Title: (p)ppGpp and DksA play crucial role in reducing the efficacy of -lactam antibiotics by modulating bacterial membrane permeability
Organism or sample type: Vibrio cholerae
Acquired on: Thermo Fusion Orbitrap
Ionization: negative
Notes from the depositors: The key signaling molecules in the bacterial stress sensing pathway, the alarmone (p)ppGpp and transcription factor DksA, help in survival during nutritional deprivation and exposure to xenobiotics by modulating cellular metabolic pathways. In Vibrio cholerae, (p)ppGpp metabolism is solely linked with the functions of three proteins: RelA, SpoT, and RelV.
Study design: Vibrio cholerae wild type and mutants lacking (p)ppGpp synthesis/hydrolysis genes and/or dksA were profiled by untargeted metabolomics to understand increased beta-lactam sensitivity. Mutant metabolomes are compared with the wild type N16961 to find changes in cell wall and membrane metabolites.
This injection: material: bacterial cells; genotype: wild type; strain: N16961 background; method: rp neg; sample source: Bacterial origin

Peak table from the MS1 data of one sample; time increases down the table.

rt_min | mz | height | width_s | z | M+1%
9.62 | 693.0366 | 1.9e4 | 41 | - | -
9.62 | 517.0299 | 1.8e4 | 52 | - | -
9.62 | 675.0453 | 1.8e4 | 23 | - | -
9.62 | 575.0328 | 1.7e4 | 34 | - | -
9.62 | 320.9780 | 1.6e4 | 16 | - | -
9.62 | 549.0360 | 1.5e4 | 32 | - | -
9.62 | 473.0231 | 1.4e4 | 29 | - | -
9.62 | 527.0510 | 1.3e4 | 14 | - | -
9.65 | 413.0043 | 3.0e4 | 70 | - | -
9.65 | 348.9900 | 2.7e4 | 18 | - | -
9.65 | 503.0145 | 2.6e4 | 62 | - | -
9.65 | 488.9795 | 2.3e4 | 36 | - | -
9.65 | 627.0081 | 2.2e4 | 50 | - | -
9.65 | 232.9148 | 1.5e4 | 41 | - | -
9.65 | 657.0180 | 1.3e4 | 9 | - | -
9.68 | 404.9966 | 3.6e4 | 34 | - | -
9.68 | 511.0007 | 3.5e4 | 37 | - | -
9.68 | 632.9990 | 3.3e4 | 30 | - | -
9.68 | 414.9818 | 3.1e4 | 16 | - | -
9.68 | 431.0145 | 2.6e4 | 93 | - | -
9.68 | 562.9958 | 2.5e4 | 52 | - | -
9.68 | 476.9978 | 2.2e4 | 48 | - | -
9.68 | 462.9824 | 2.2e4 | 37 | - | -
9.68 | 695.0324 | 2.2e4 | 39 | - | -
9.68 | 697.0476 | 2.2e4 | 32 | - | -
9.68 | 635.0147 | 2.2e4 | 48 | - | -
9.68 | 588.8979 | 2.0e4 | 121 | - | -
9.68 | 561.0363 | 2.0e4 | 57 | - | -
9.68 | 523.0197 | 2.0e4 | 45 | - | -
9.68 | 645.0183 | 1.8e4 | 66 | - | -
9.68 | 483.0264 | 1.8e4 | 48 | - | -
9.68 | 711.0272 | 1.7e4 | 43 | - | -
9.68 | 498.9839 | 1.7e4 | 61 | - | -
9.68 | 588.9925 | 1.7e4 | 39 | - | -
9.68 | 650.9905 | 1.6e4 | 25 | - | -
9.68 | 615.0264 | 1.4e4 | 36 | - | -
9.68 | 682.9962 | 1.2e4 | 45 | - | -
9.68 | 609.0542 | 1.2e4 | 11 | - | -
9.71 | 374.9067 | 3.5e4 | 123 | - | -
9.71 | 613.0293 | 3.1e4 | 43 | - | -
9.71 | 558.9828 | 3.0e4 | 39 | - | -
9.71 | 450.9825 | 2.9e4 | 41 | - | -
9.71 | 553.0117 | 2.8e4 | 50 | - | -
9.71 | 525.0165 | 2.7e4 | 39 | - | -
9.71 | 585.0177 | 2.6e4 | 36 | - | -
9.71 | 478.9945 | 2.6e4 | 45 | - | -
9.71 | 611.0140 | 2.5e4 | 43 | - | -
9.71 | 645.0356 | 2.4e4 | 39 | - | -
9.71 | 568.9867 | 2.4e4 | 36 | - | -
9.71 | 494.9885 | 2.3e4 | 41 | - | -
9.71 | 539.0138 | 2.3e4 | 52 | - | -
9.71 | 609.0176 | 2.3e4 | 54 | - | -
9.71 | 575.0148 | 2.2e4 | 62 | - | -
9.71 | 591.0265 | 1.9e4 | 50 | - | -
9.71 | 659.0145 | 1.9e4 | 43 | - | -
9.71 | 460.9860 | 1.8e4 | 39 | - | -
9.71 | 509.0234 | 1.8e4 | 57 | - | -
9.71 | 581.0425 | 1.7e4 | 23 | - | -
9.71 | 620.9985 | 1.7e4 | 41 | - | -
9.71 | 474.9823 | 1.7e4 | 41 | - | -
9.71 | 402.9808 | 1.6e4 | 30 | - | -
9.71 | 556.9867 | 1.6e4 | 36 | - | -
9.71 | 693.0169 | 1.2e4 | 32 | - | -
9.74 | 430.9952 | 3.0e4 | 68 | - | -
9.74 | 518.9897 | 2.9e4 | 59 | - | -
9.74 | 595.0022 | 2.5e4 | 46 | - | -
9.74 | 665.0053 | 2.4e4 | 41 | - | -
9.74 | 677.0418 | 2.4e4 | 41 | - | -
9.74 | 442.9949 | 2.3e4 | 52 | - | -
9.74 | 589.0294 | 2.1e4 | 34 | - | -
9.74 | 599.0336 | 1.8e4 | 34 | - | -
9.74 | 580.9869 | 1.7e4 | 36 | - | -
9.74 | 661.0106 | 1.7e4 | 41 | - | -
9.74 | 691.0215 | 1.5e4 | 11 | - | -
9.74 | 521.0414 | 1.2e4 | 14 | - | -
9.77 | 469.0091 | 3.5e4 | 30 | - | -
9.77 | 520.9104 | 3.4e4 | 112 | - | -
9.77 | 466.9936 | 3.4e4 | 32 | - | -
9.77 | 701.0232 | 3.3e4 | 34 | - | -
9.77 | 561.0170 | 3.2e4 | 43 | - | -
9.77 | 457.0093 | 3.1e4 | 34 | - | -
9.77 | 629.0240 | 2.8e4 | 46 | - | -
9.77 | 442.8941 | 2.7e4 | 48 | - | -
9.77 | 571.0020 | 2.5e4 | 50 | - | -
9.77 | 595.0385 | 2.4e4 | 50 | - | -
9.77 | 543.0265 | 2.4e4 | 57 | - | -
9.77 | 240.9288 | 2.2e4 | 132 | - | -
9.77 | 719.0133 | 2.1e4 | 36 | - | -
9.77 | 398.9871 | 2.1e4 | 14 | - | -
9.77 | 625.0295 | 1.9e4 | 39 | - | -
9.77 | 515.0313 | 1.8e4 | 29 | - | -
9.77 | 612.9931 | 1.8e4 | 34 | - | -
9.77 | 659.0512 | 1.7e4 | 36 | - | -
9.77 | 577.0476 | 1.7e4 | 41 | - | -
9.77 | 573.0178 | 1.6e4 | 27 | - | -
9.77 | 657.0357 | 1.5e4 | 21 | - | -
9.77 | 571.0387 | 1.5e4 | 27 | - | -
9.77 | 468.9732 | 1.4e4 | 25 | - | -
9.77 | 555.0268 | 1.2e4 | 16 | - | -
9.80 | 631.0200 | 3.5e4 | 37 | - | -
9.80 | 489.0158 | 3.2e4 | 32 | - | -
9.80 | 683.0325 | 3.2e4 | 36 | - | -
9.80 | 596.9980 | 3.2e4 | 41 | - | -
9.80 | 520.9857 | 3.0e4 | 41 | - | -
9.80 | 434.9873 | 2.9e4 | 34 | - | -
9.80 | 509.0043 | 2.8e4 | 43 | - | -
9.80 | 538.9958 | 2.7e4 | 43 | - | -
9.80 | 513.0176 | 2.6e4 | 82 | - | -
9.80 | 512.9984 | 2.5e4 | 61 | - | -
9.80 | 541.0107 | 2.4e4 | 37 | - | -
9.80 | 681.0168 | 2.3e4 | 39 | - | -
9.80 | 603.0083 | 2.2e4 | 39 | - | -
9.80 | 715.0386 | 2.2e4 | 37 | - | -
9.80 | 571.0195 | 2.1e4 | 37 | - | -
9.80 | 593.0056 | 2.1e4 | 70 | - | -
9.80 | 557.0235 | 2.0e4 | 59 | - | -
9.80 | 627.0450 | 2.0e4 | 34 | - | -
9.80 | 539.0326 | 1.8e4 | 37 | - | -
9.80 | 536.9808 | 1.7e4 | 37 | - | -
9.80 | 627.0271 | 1.6e4 | 16 | - | -
9.80 | 649.0299 | 1.6e4 | 36 | - | -
9.80 | 653.0049 | 1.6e4 | 41 | - | -
9.80 | 296.8905 | 1.6e4 | 43 | - | -
9.80 | 623.0330 | 1.5e4 | 29 | - | -
9.80 | 704.9980 | 1.5e4 | 30 | - | -
9.80 | 607.0383 | 1.4e4 | 16 | - | -
9.80 | 641.0044 | 1.4e4 | 32 | - | -
9.80 | 538.9768 | 1.4e4 | 23 | - | -
9.83 | 475.0003 | 3.3e4 | 36 | - | -
9.83 | 552.9918 | 3.2e4 | 39 | - | -
9.83 | 514.9950 | 3.2e4 | 48 | - | -
9.83 | 649.0106 | 3.2e4 | 37 | - | -
9.83 | 531.0080 | 3.0e4 | 73 | - | -
9.83 | 526.9950 | 2.9e4 | 41 | - | -
9.83 | 564.9919 | 2.9e4 | 43 | - | -
9.83 | 532.9858 | 2.8e4 | 32 | - | -
9.83 | 495.0076 | 2.7e4 | 64 | - | -
9.83 | 545.0049 | 2.7e4 | 59 | - | -
9.83 | 506.9892 | 2.7e4 | 41 | - | -
9.83 | 533.0221 | 2.6e4 | 34 | - | -
9.83 | 422.9877 | 2.5e4 | 34 | - | -
9.83 | 501.0161 | 2.5e4 | 34 | - | -
9.83 | 499.0025 | 2.5e4 | 96 | - | -
9.83 | 559.0015 | 2.4e4 | 39 | - | -
9.83 | 593.0235 | 2.4e4 | 46 | - | -
9.83 | 530.9894 | 2.2e4 | 62 | - | -
9.83 | 697.0114 | 2.2e4 | 39 | - | -
9.83 | 560.9981 | 2.1e4 | 54 | - | -
9.83 | 625.0114 | 2.1e4 | 57 | - | -
9.83 | 516.9931 | 2.1e4 | 78 | - | -
9.83 | 713.0231 | 2.0e4 | 37 | - | -
9.83 | 634.9951 | 1.9e4 | 37 | - | -
9.83 | 521.0230 | 1.9e4 | 50 | - | -
9.83 | 667.0015 | 1.7e4 | 41 | - | -
9.83 | 582.9832 | 1.6e4 | 30 | - | -
9.83 | 672.9923 | 1.6e4 | 37 | - | -
9.83 | 566.9887 | 1.5e4 | 43 | - | -
9.83 | 603.0454 | 1.5e4 | 20 | - | -
9.83 | 675.0261 | 1.5e4 | 29 | - | -
9.83 | 671.0331 | 1.4e4 | 25 | - | -
9.83 | 608.9988 | 1.4e4 | 30 | - | -
9.83 | 677.0052 | 1.4e4 | 14 | - | -
9.83 | 731.0135 | 1.3e4 | 30 | - | -
9.86 | 504.9910 | 3.2e4 | 34 | - | -
9.86 | 687.0075 | 2.9e4 | 36 | - | -
9.86 | 543.0074 | 2.7e4 | 43 | - | -
9.86 | 249.1531 | 2.6e4 | 9 | - | -
9.86 | 589.0100 | 2.3e4 | 34 | - | -
9.86 | 308.9164 | 2.1e4 | 109 | - | -
9.86 | 629.0044 | 2.1e4 | 46 | - | -
9.86 | 733.0295 | 2.0e4 | 36 | - | -
9.86 | 607.0208 | 1.9e4 | 59 | - | -
9.86 | 553.0287 | 1.8e4 | 25 | - | -
9.86 | 614.9891 | 1.7e4 | 30 | - | -
9.86 | 570.9831 | 1.7e4 | 34 | - | -
9.86 | 574.9956 | 1.7e4 | 50 | - | -
9.86 | 430.9284 | 1.6e4 | 118 | - | -
9.86 | 526.9770 | 1.6e4 | 23 | - | -
9.86 | 729.0180 | 1.5e4 | 30 | - | -
9.86 | 673.0300 | 1.5e4 | 25 | - | -
9.86 | 578.9886 | 1.4e4 | 29 | - | -
9.86 | 272.9969 | 1.2e4 | 16 | - | -
9.89 | 378.9811 | 3.1e4 | 9 | - | -
9.89 | 507.0067 | 3.0e4 | 36 | - | -
9.89 | 524.9979 | 2.9e4 | 39 | - | -
9.89 | 358.9749 | 2.6e4 | 11 | - | -
9.89 | 519.0070 | 2.6e4 | 41 | - | -
9.89 | 528.9916 | 2.6e4 | 48 | - | -
9.89 | 621.0162 | 1.9e4 | 29 | 2 | 64
9.89 | 657.0171 | 1.9e4 | 21 | - | -
9.89 | 496.9851 | 1.8e4 | 30 | - | -
9.89 | 576.9921 | 1.8e4 | 36 | - | -
9.89 | 546.9827 | 1.2e4 | 23 | - | -
9.92 | 551.0130 | 3.5e4 | 34 | - | -
9.92 | 557.0047 | 2.7e4 | 43 | - | -
9.92 | 602.9890 | 2.3e4 | 36 | - | -
9.92 | 583.0190 | 2.3e4 | 36 | - | -
9.92 | 500.9795 | 2.2e4 | 30 | - | -
9.92 | 545.0241 | 2.2e4 | 82 | - | -
9.92 | 601.0099 | 2.1e4 | 32 | - | -
9.92 | 544.9861 | 2.1e4 | 32 | - | -
9.92 | 591.0084 | 2.0e4 | 43 | - | -
9.92 | 565.0282 | 1.8e4 | 25 | - | -
9.92 | 639.0265 | 1.8e4 | 36 | - | -
9.92 | 452.9779 | 1.8e4 | 27 | - | -
9.92 | 607.0005 | 1.7e4 | 34 | - | -
9.92 | 524.9805 | 1.6e4 | 14 | - | -
9.92 | 689.0235 | 1.4e4 | 29 | - | -
9.92 | 148.9496 | 1.3e4 | 46 | - | -
9.92 | 679.0011 | 1.3e4 | 27 | - | -
9.92 | 639.0069 | 1.2e4 | 27 | - | -
9.95 | 472.9844 | 2.9e4 | 41 | - | -
9.95 | 536.9981 | 2.4e4 | 39 | - | -
9.95 | 563.0147 | 2.4e4 | 73 | - | -
9.95 | 581.0053 | 2.1e4 | 77 | - | -
9.95 | 170.8708 | 1.9e4 | 55 | - | -
9.95 | 643.0201 | 1.8e4 | 39 | - | -
9.95 | 751.0198 | 1.7e4 | 29 | - | -
9.95 | 603.0249 | 1.4e4 | 37 | - | -
9.95 | 550.9768 | 1.2e4 | 16 | - | -
9.98 | 569.0034 | 3.3e4 | 34 | - | -
9.98 | 548.9987 | 3.0e4 | 66 | - | -
9.98 | 492.9916 | 2.8e4 | 39 | - | -
9.98 | 484.9846 | 2.4e4 | 43 | - | -
9.98 | 621.0355 | 1.7e4 | 37 | - | -
9.98 | 174.0019 | 1.7e4 | 37 | - | -
9.98 | 598.9961 | 1.6e4 | 68 | - | -
9.98 | 249.9640 | 1.6e4 | 20 | - | -
9.98 | 522.9821 | 1.5e4 | 21 | - | -
9.98 | 699.0071 | 1.5e4 | 29 | - | -
9.98 | 643.0011 | 1.2e4 | 37 | - | -
9.98 | 653.0228 | 1.2e4 | 12 | - | -
9.98 | 534.9828 | 1.1e4 | 23 | - | -
10.01 | 554.9885 | 1.5e4 | 25 | - | -
10.01 | 769.0100 | 1.3e4 | 21 | - | -
10.04 | 277.1447 | 2.2e4 | 7 | - | -
10.04 | 510.9823 | 1.4e4 | 20 | - | -
10.04 | 461.1595 | 1.3e4 | 27 | - | -
10.04 | 651.0074 | 1.1e4 | 12 | - | -
10.07 | 160.9760 | 2.0e4 | 187 | - | -
10.07 | 428.9780 | 1.9e4 | 9 | - | -
10.07 | 586.9943 | 1.9e4 | 27 | - | -
10.07 | 542.9890 | 1.9e4 | 45 | - | -
10.07 | 440.9781 | 1.5e4 | 18 | - | -
10.07 | 228.9906 | 1.2e4 | 48 | - | -
10.07 | 436.8773 | 1.0e4 | 11 | - | -
10.07 | 350.9886 | 9.3e3 | 12 | - | -
10.07 | 683.0133 | 9.1e3 | 11 | - | -
10.10 | 506.3255 | 2.7e4 | 7 | - | -
10.10 | 619.0003 | 1.6e4 | 25 | - | -
10.10 | 90.9928 | 1.4e4 | 32 | - | -
10.10 | 352.9122 | 1.1e4 | 12 | - | -
10.10 | 94.9249 | 9.0e3 | 12 | - | -
10.13 | 328.9038 | 1.1e4 | 23 | - | -
10.13 | 126.8808 | 1.0e4 | 34 | - | -
10.13 | 783.0265 | 9.8e3 | 21 | - | -
10.13 | 387.1147 | 9.5e3 | 7 | - | -
10.16 | 632.4300 | 3.2e4 | 20 | 1 | 40
10.16 | 881.4784 | 1.8e4 | 18 | - | -
10.16 | 815.5071 | 1.7e4 | 21 | - | -
10.16 | 216.9372 | 1.5e4 | 30 | - | -
10.16 | 292.9869 | 1.4e4 | 36 | - | -
10.16 | 307.1376 | 1.3e4 | 14 | - | -
10.16 | 223.0000 | 1.0e4 | 16 | - | -
10.16 | 675.0072 | 1.0e4 | 18 | - | -
10.16 | 502.9752 | 9.9e3 | 14 | - | -
10.16 | 695.0137 | 9.1e3 | 16 | - | -
10.19 | 483.2730 | 3.3e4 | 20 | - | -
10.19 | 717.5404 | 2.9e4 | 16 | 1 | 73
10.19 | 744.5560 | 2.7e4 | 48 | - | -
10.19 | 785.5283 | 1.9e4 | 16 | - | -
10.19 | 159.9792 | 1.9e4 | 52 | - | -
10.19 | 114.9897 | 1.3e4 | 28 | - | -
10.19 | 775.5481 | 1.3e4 | 11 | - | -
10.19 | 644.9971 | 9.7e3 | 11 | - | -
10.22 | 685.5294 | 1.7e4 | 18 | - | -
10.22 | 707.5118 | 1.1e4 | 14 | - | -
10.22 | 172.8678 | 1.1e4 | 36 | - | -
10.28 | 537.0980 | 2.8e4 | 7 | - | -
10.28 | 463.0934 | 2.0e4 | 7 | - | -
10.28 | 418.1131 | 1.3e4 | 7 | - | -
10.28 | 285.2068 | 9.3e3 | 7 | - | -
10.28 | 393.0908 | 7.9e3 | 7 | - | -
10.31 | 395.1059 | 2.9e4 | 7 | - | -
10.31 | 391.0941 | 2.4e4 | 7 | - | -
10.31 | 379.1284 | 1.9e4 | 7 | - | -
10.31 | 459.0816 | 1.5e4 | 7 | - | -
10.31 | 405.2681 | 8.2e3 | 12 | - | -
10.31 | 377.1617 | 7.5e3 | 7 | - | -
10.34 | 585.2905 | 2.3e4 | 9 | - | -
10.34 | 70.1168 | 1.2e4 | 7 | - | -
10.36 | 269.2123 | 1.0e4 | 9 | - | -
10.36 | 297.2071 | 7.0e3 | 11 | - | -
10.39 | 492.2345 | 2.5e4 | 11 | - | -
10.39 | 297.2165 | 2.1e4 | 12 | - | -
10.39 | 297.0931 | 2.1e4 | 9 | - | -
10.39 | 411.1333 | 1.4e4 | 7 | - | -
10.39 | 168.8362 | 8.7e3 | 28 | - | -
10.39 | 143.0348 | 4.9e3 | 16 | - | -
10.42 | 617.2956 | 2.3e4 | 7 | - | -
10.42 | 427.1108 | 2.2e4 | 11 | - | -
10.42 | 423.0993 | 1.9e4 | 11 | - | -
10.42 | 569.1029 | 1.5e4 | 11 | - | -
10.42 | 495.0984 | 1.5e4 | 7 | - | -
10.42 | 450.1181 | 1.1e4 | 7 | - | -
10.42 | 491.0864 | 1.1e4 | 7 | - | -
10.42 | 479.1207 | 6.5e3 | 7 | - | -
10.42 | 129.9362 | 6.1e3 | 16 | - | -
10.45 | 466.9956 | 6.1e3 | 16 | - | -
10.48 | 775.5453 | 8.8e3 | 9 | 1 | 73
10.48 | 287.0125 | 8.4e3 | 37 | - | -
10.48 | 246.9812 | 6.4e3 | 76 | - | -
10.48 | 267.0063 | 6.3e3 | 39 | - | -
10.48 | 339.0073 | 6.1e3 | 16 | - | -
10.48 | 260.9968 | 5.9e3 | 16 | - | -
10.48 | 146.9873 | 4.8e3 | 16 | - | -
10.51 | 660.4606 | 2.8e4 | 37 | 1 | 49
10.51 | 377.2730 | 2.2e4 | 53 | - | -
10.51 | 735.4824 | 1.5e4 | 21 | 1 | 45
10.51 | 464.9979 | 1.0e4 | 14 | - | -
10.51 | 256.9856 | 9.0e3 | 103 | - | -
10.51 | 688.4928 | 7.8e3 | 12 | - | -
10.51 | 272.9969 | 7.6e3 | 91 | - | -
10.51 | 314.9882 | 6.3e3 | 16 | - | -
10.54 | 313.2384 | 2.7e4 | 11 | - | -
10.54 | 759.5183 | 2.3e4 | 50 | 1 | 51
10.54 | 321.1531 | 1.2e4 | 23 | - | -
10.54 | 295.2279 | 1.1e4 | 16 | - | -
10.54 | 774.4828 | 1.0e4 | 57 | - | -
10.54 | 218.9886 | 9.8e3 | 16 | - | -
10.54 | 206.9886 | 9.3e3 | 85 | - | -
10.54 | 350.9885 | 8.8e3 | 87 | - | -
10.54 | 451.0386 | 8.4e3 | 76 | - | -
10.54 | 613.0293 | 7.9e3 | 14 | - | -
10.54 | 433.0116 | 7.2e3 | 43 | - | -
10.54 | 415.0010 | 6.8e3 | 11 | - | -
10.54 | 634.4536 | 5.9e3 | 12 | - | -
10.54 | 325.0093 | 5.5e3 | 16 | - | -
10.57 | 852.4993 | 2.9e4 | 16 | 1 | 48
10.57 | 733.5027 | 1.2e4 | 16 | - | -
10.57 | 315.0073 | 1.0e4 | 44 | - | -
10.57 | 651.0262 | 9.1e3 | 11 | - | -
10.57 | 371.2439 | 8.6e3 | 21 | - | -
10.57 | 842.4700 | 8.2e3 | 12 | - | -
10.57 | 882.4820 | 7.9e3 | 12 | - | -
10.57 | 779.5193 | 7.7e3 | 28 | - | -
10.57 | 497.0237 | 7.1e3 | 21 | - | -
10.57 | 287.0328 | 6.6e3 | 12 | - | -
10.57 | 513.0178 | 6.1e3 | 11 | - | -
10.57 | 533.0045 | 5.7e3 | 18 | - | -
10.60 | 394.1517 | 3.6e4 | 7 | - | -
10.60 | 814.4938 | 2.6e4 | 21 | - | -
10.60 | 704.4886 | 2.0e4 | 9 | - | -
10.60 | 193.0870 | 1.6e4 | 61 | - | -
10.60 | 419.0324 | 9.4e3 | 23 | - | -
10.60 | 253.1447 | 9.1e3 | 50 | - | -
10.60 | 598.5166 | 8.3e3 | 28 | - | -
10.60 | 458.9884 | 8.2e3 | 23 | - | -
10.60 | 531.0262 | 6.9e3 | 39 | - | -
10.60 | 344.9793 | 6.7e3 | 27 | - | -
10.60 | 342.9998 | 6.7e3 | 11 | - | -
10.60 | 597.0176 | 5.9e3 | 37 | - | -
10.60 | 130.0508 | 5.6e3 | 12 | - | -
10.60 | 361.0102 | 5.5e3 | 32 | - | -
10.63 | 648.4613 | 1.9e4 | 21 | - | -
10.63 | 602.4541 | 1.7e4 | 9 | - | -
10.63 | 369.0355 | 9.3e3 | 28 | - | -
10.63 | 499.0025 | 6.8e3 | 14 | - | -
10.63 | 306.9831 | 4.9e3 | 12 | - | -
10.66 | 311.1016 | 2.4e4 | 20 | 1 | 29
10.66 | 437.1148 | 1.0e4 | 18 | - | -
10.66 | 505.1022 | 6.5e3 | 7 | - | -
10.69 | 311.0984 | 3.4e4 | 16 | 1 | 21
10.69 | 337.2746 | 3.2e4 | 5 | - | -
10.69 | 549.2449 | 2.5e4 | 7 | - | -
10.69 | 311.2270 | 1.5e4 | 9 | - | -
10.69 | 449.0053 | 6.4e3 | 21 | - | -
10.72 | 309.7129 | 3.1e4 | 11 | - | -
10.72 | 312.6350 | 3.1e4 | 11 | - | -
10.72 | 441.1268 | 2.3e4 | 12 | - | -
10.72 | 515.1311 | 2.3e4 | 20 | - | -
10.72 | 183.0116 | 2.2e4 | 12 | - | -
10.72 | 309.7184 | 1.8e4 | 11 | - | -
10.72 | 312.6294 | 1.8e4 | 11 | - | -
10.72 | 77.9175 | 1.4e4 | 9 | - | -
10.72 | 343.1561 | 1.2e4 | 9 | - | -
10.72 | 431.5586 | 8.5e3 | 9 | - | -
10.75 | 421.1880 | 2.6e4 | 7 | - | -
10.75 | 623.3450 | 1.7e4 | 9 | - | -
10.75 | 425.1493 | 1.2e4 | 18 | - | -
10.75 | 509.1141 | 9.1e3 | 12 | - | -
10.75 | 713.3138 | 7.6e3 | 9 | - | -
10.78 | 311.1069 | 1.5e4 | 9 | - | -
10.78 | 321.2100 | 1.0e4 | 12 | - | -
10.78 | 537.3201 | 5.8e3 | 7 | - | -
10.81 | 205.0093 | 5.1e3 | 16 | - | -
10.84 | 674.4765 | 2.9e4 | 30 | 1 | 49
10.84 | 299.2595 | 2.5e4 | 11 | - | -
10.84 | 465.2138 | 1.9e4 | 7 | - | -
10.84 | 327.1642 | 1.2e4 | 12 | - | -
